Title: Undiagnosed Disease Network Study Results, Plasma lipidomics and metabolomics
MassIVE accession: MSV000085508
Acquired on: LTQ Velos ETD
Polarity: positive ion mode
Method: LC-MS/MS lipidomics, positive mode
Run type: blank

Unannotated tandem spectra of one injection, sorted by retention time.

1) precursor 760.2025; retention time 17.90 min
184.074 5
207.033 4
223.064 42
225.044 17
267.000 12
281.052 44
285.010 27
297.083 4
299.063 35
341.019 16
355.071 100
359.029 14
371.102 6
429.090 12

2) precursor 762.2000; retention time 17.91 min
223.064 64
224.065 16
225.046 26
281.052 50
282.052 20
283.049 24
285.010 40
287.008 18
299.062 45
300.063 18
301.060 21
355.071 100
356.072 54
357.069 86

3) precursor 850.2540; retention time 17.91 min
241.067 73
287.684 82
304.948 78
345.889 100
410.324 72
512.519 68
635.759 77
671.282 78
800.520 91
827.589 66

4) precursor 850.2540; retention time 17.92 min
551.724 14
576.746 11
577.707 20
578.670 14
635.462 11
661.548 13
720.485 11
761.718 14
765.615 12
790.597 26
814.481 16
815.373 24
832.532 100
833.676 53

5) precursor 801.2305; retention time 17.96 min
535.097 40
599.170 34
623.088 59
639.154 39
670.491 33
671.482 39
697.266 43
713.238 92
727.039 47
741.435 84
743.429 35
782.555 36
783.534 100
785.283 50

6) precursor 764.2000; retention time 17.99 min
223.064 47
225.059 35
281.052 29
282.052 22
283.049 36
287.008 27
299.062 26
300.062 18
301.060 33
355.071 42
356.071 43
357.069 100
358.069 41
359.065 34

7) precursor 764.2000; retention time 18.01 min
355.074 34
356.062 32
357.071 84
358.086 39
359.041 31
371.074 40
372.151 41
373.118 100
374.073 41
375.061 44
431.102 22
433.182 12
447.157 18
449.241 13

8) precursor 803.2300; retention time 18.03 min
283.261 21
413.320 82
483.666 26
501.232 21
559.349 27
615.453 23
671.419 24
673.543 59
715.469 29
743.338 37
745.379 21
767.418 46
784.976 100
785.749 48

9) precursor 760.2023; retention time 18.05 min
149.045 4
207.033 4
223.064 44
225.044 17
267.000 10
281.052 42
285.010 27
297.083 4
299.062 36
341.019 13
355.071 100
359.029 12
371.102 6
429.090 11

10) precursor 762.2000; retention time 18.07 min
223.064 68
225.046 26
281.051 54
282.052 17
283.049 21
285.010 31
286.009 15
287.007 15
299.062 46
300.063 14
301.060 26
355.071 100
356.072 51
357.068 88

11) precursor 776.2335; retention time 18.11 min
371.114 9
591.514 11
655.411 8
659.849 10
687.658 8
713.389 12
715.657 21
716.703 10
718.602 12
732.631 10
741.551 20
757.560 20
758.598 68
759.597 100

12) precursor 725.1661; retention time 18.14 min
147.066 22
149.045 90
167.056 12
221.085 100
225.044 42
239.096 34
281.052 24
299.063 20
341.019 27
355.071 13
359.030 24
400.986 15
460.953 49
475.005 27

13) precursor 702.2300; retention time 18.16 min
223.064 32
281.051 35
283.049 19
285.010 30
287.007 20
299.062 25
301.060 17
341.018 21
343.017 27
355.071 94
356.072 55
357.069 100
359.029 21
361.027 21

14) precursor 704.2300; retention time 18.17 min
184.074 100
185.078 5
225.057 4
268.998 4
283.049 6
287.006 6
301.060 8
343.018 6
355.072 7
356.072 8
357.069 26
358.070 7
359.066 10
361.027 6

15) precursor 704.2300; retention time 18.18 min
184.053 50
225.066 22
357.055 41
371.128 33
372.080 32
373.065 100
374.056 46
375.024 43
431.088 17
446.146 20
447.098 84
448.071 57
449.100 83
523.191 29

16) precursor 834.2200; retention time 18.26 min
355.187 4
357.062 4
635.646 3
637.171 13
653.059 4
711.117 30
713.205 4
727.098 100
745.443 4
773.531 6
774.512 8
815.771 4
816.707 21
817.735 16

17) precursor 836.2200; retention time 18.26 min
563.508 8
576.748 9
636.688 7
639.217 12
713.231 30
727.271 10
728.377 27
729.236 100
775.581 7
776.647 13
801.336 55
817.677 12
818.663 33
819.481 18

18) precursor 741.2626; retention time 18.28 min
311.303 6
325.180 6
365.203 6
453.178 7
467.419 7
481.269 6
611.256 14
637.167 6
667.453 8
681.261 15
683.356 9
722.748 13
723.513 38
724.957 100

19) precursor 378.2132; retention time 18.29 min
97.084 22
99.136 48
111.094 20
113.043 22
115.153 36
123.151 20
141.122 17
157.092 36
248.244 25
317.991 44
343.233 20
359.305 27
360.290 100
361.208 100

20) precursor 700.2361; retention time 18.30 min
149.045 9
223.064 19
225.043 8
266.999 9
281.052 28
285.010 27
299.063 24
341.019 25
355.071 100
359.029 22
371.103 6
429.090 8

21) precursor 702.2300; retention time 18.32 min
223.064 32
225.046 17
281.052 36
283.049 18
285.010 25
287.007 19
299.062 22
341.017 18
343.017 23
355.071 91
356.071 47
357.069 100
359.029 18
361.027 19

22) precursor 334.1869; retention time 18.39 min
97.122 17
99.065 14
101.114 30
109.115 16
113.093 18
115.100 15
149.111 13
157.063 16
169.180 18
171.146 23
215.130 17
299.192 17
316.189 61
317.143 100

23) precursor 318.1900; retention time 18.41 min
95.092 5
99.056 20
109.128 7
113.081 6
115.137 6
123.132 4
141.161 4
155.186 5
157.061 32
169.167 8
243.150 9
255.188 4
283.074 13
301.051 100

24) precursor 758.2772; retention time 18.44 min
149.045 17
184.074 38
221.085 11
223.064 13
225.044 15
266.998 10
281.051 28
285.010 25
299.062 23
341.018 57
355.071 100
359.029 49
415.040 5
429.090 20

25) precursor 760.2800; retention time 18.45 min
355.169 14
356.101 8
357.127 12
371.023 7
429.121 37
430.113 30
431.153 74
445.154 8
447.138 22
653.156 19
667.452 9
668.617 33
669.256 100
743.666 9

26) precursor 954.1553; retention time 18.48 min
147.066 15
149.045 71
221.085 22
281.052 17
299.062 12
344.977 15
400.985 27
460.952 36
534.971 32
594.938 49
654.905 42
668.958 19
728.925 100
742.976 23

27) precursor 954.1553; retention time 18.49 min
817.045 9
831.086 12
847.032 4
905.106 100
919.168 6
921.082 23
937.031 11

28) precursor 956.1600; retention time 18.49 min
147.066 18
149.045 83
221.085 25
400.984 17
460.954 17
462.951 17
536.970 18
595.940 17
596.936 40
656.905 38
670.956 21
729.924 24
730.924 100
744.975 24

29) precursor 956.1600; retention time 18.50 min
819.099 9
833.157 16
849.245 4
906.346 9
907.189 100
921.131 9
922.135 4
923.178 27
939.236 11

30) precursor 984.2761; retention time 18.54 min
281.106 28
341.057 27
355.146 46
371.171 19
429.046 96
503.089 100
711.264 12
894.311 14
896.079 16
924.543 11
946.571 12
966.090 16
967.049 15
968.184 60
